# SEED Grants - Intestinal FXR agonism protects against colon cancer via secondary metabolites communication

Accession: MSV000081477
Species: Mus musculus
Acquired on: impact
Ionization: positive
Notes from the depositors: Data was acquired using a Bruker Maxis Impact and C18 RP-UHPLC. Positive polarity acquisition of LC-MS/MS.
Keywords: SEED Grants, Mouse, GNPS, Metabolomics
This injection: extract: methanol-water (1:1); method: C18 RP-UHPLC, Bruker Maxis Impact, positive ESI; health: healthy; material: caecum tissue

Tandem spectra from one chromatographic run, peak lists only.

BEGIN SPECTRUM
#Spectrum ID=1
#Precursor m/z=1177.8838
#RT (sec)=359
# m/z	height
339.267	6
357.278	100
358.281	23
375.288	13
376.292	3
785.590	8
786.595	4
END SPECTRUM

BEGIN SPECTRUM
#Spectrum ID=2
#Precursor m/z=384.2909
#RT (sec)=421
# m/z	height
105.039	48
107.089	9
109.103	9
119.088	16
120.066	18
121.105	15
131.084	9
163.153	12
320.294	100
321.295	26
322.301	21
324.324	12
336.328	18
368.321	13
END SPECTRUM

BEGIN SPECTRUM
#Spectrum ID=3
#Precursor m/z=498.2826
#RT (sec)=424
# m/z	height
196.110	3
197.117	43
198.120	6
210.125	4
211.132	100
212.136	15
498.282	34
END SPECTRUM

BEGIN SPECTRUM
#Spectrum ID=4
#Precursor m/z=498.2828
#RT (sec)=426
# m/z	height
196.110	4
197.117	50
198.120	6
210.126	6
211.132	100
212.136	14
498.282	25
END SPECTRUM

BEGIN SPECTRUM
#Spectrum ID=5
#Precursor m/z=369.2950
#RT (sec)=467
# m/z	height
86.098	17
132.101	11
156.137	19
184.170	11
198.184	11
240.233	10
254.245	7
268.255	8
282.270	7
329.244	6
352.354	100
353.358	23
367.191	27
369.294	23
END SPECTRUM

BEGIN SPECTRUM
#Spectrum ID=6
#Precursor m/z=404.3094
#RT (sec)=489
# m/z	height
121.063	11
140.064	11
171.004	8
172.988	16
179.038	9
185.005	12
189.003	22
192.997	9
203.015	9
209.003	8
345.207	8
361.178	9
363.219	15
404.310	100
END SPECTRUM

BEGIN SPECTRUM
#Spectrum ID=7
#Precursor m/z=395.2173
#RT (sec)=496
# m/z	height
116.971	36
142.998	32
148.960	46
158.996	35
170.992	28
173.010	32
174.988	64
176.982	22
185.009	37
189.003	100
191.000	35
199.026	29
203.019	22
205.015	25
END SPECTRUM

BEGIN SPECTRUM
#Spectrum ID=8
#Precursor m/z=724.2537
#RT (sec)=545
# m/z	height
627.163	5
667.206	10
669.193	4
683.227	100
684.232	39
685.231	40
686.229	14
701.239	3
END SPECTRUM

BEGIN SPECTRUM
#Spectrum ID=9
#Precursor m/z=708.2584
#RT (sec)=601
# m/z	height
333.066	3
433.114	6
651.197	12
653.204	7
667.233	100
667.736	7
668.238	44
668.732	3
669.230	49
670.235	10
671.220	6
685.241	7
687.239	6
708.254	6
END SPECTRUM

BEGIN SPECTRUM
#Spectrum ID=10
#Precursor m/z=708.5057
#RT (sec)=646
# m/z	height
439.199	14
495.264	100
496.268	15
497.256	9
551.322	69
552.327	22
553.341	9
607.385	57
608.387	21
663.451	64
664.451	17
706.135	17
706.482	17
706.836	8
END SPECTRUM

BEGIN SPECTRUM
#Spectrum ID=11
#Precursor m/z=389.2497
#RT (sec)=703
# m/z	height
136.036	6
140.899	7
160.033	5
160.098	6
163.915	5
294.207	6
304.128	10
329.190	5
330.232	6
331.198	6
387.172	5
387.229	22
387.266	14
389.249	100
END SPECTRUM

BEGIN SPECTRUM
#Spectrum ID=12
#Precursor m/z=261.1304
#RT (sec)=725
# m/z	height
105.034	6
109.099	4
137.109	4
148.100	4
153.981	4
163.001	3
176.073	3
179.110	4
187.085	5
204.145	3
205.122	4
218.092	3
219.083	4
261.132	100
END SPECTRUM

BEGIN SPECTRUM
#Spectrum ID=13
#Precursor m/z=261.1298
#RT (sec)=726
# m/z	height
117.071	6
123.080	8
133.067	7
146.078	6
147.081	10
158.081	6
161.095	6
189.093	11
199.146	6
204.108	6
219.132	7
220.076	7
220.176	6
261.130	100
END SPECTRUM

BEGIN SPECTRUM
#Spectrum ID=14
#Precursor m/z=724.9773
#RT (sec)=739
# m/z	height
582.015	9
602.017	10
637.946	3
681.956	12
683.951	26
685.957	5
701.960	100
702.964	16
703.959	47
711.954	15
713.958	5
END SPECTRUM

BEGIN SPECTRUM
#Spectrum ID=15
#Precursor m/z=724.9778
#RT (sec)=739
# m/z	height
582.015	14
602.025	5
637.958	4
681.954	13
683.952	23
685.943	8
701.962	100
702.966	15
703.959	49
704.962	6
711.958	15
712.959	4
713.961	7
724.981	3
END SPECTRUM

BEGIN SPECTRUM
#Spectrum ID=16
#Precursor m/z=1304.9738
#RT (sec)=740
# m/z	height
683.954	19
685.955	6
701.960	100
702.964	17
703.961	34
704.965	5
711.959	9
713.952	4
1304.964	18
END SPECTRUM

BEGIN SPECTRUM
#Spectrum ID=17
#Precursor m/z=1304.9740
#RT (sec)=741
# m/z	height
681.954	5
683.955	14
684.959	4
685.946	6
701.959	100
702.966	7
703.959	46
704.971	3
711.956	9
712.963	3
713.958	6
1304.979	20
END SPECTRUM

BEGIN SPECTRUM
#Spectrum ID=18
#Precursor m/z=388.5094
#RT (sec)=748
# m/z	height
113.965	11
115.959	43
131.974	37
133.970	100
150.982	11
151.980	70
226.900	11
229.920	14
245.942	12
247.931	28
325.824	12
333.944	12
353.963	21
371.966	15
END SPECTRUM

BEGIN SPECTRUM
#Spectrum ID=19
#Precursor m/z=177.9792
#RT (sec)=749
# m/z	height
113.966	21
115.978	15
123.968	11
125.962	15
131.973	100
132.975	8
135.089	7
136.954	14
146.978	8
149.984	22
150.983	19
155.972	11
164.949	7
170.925	8
END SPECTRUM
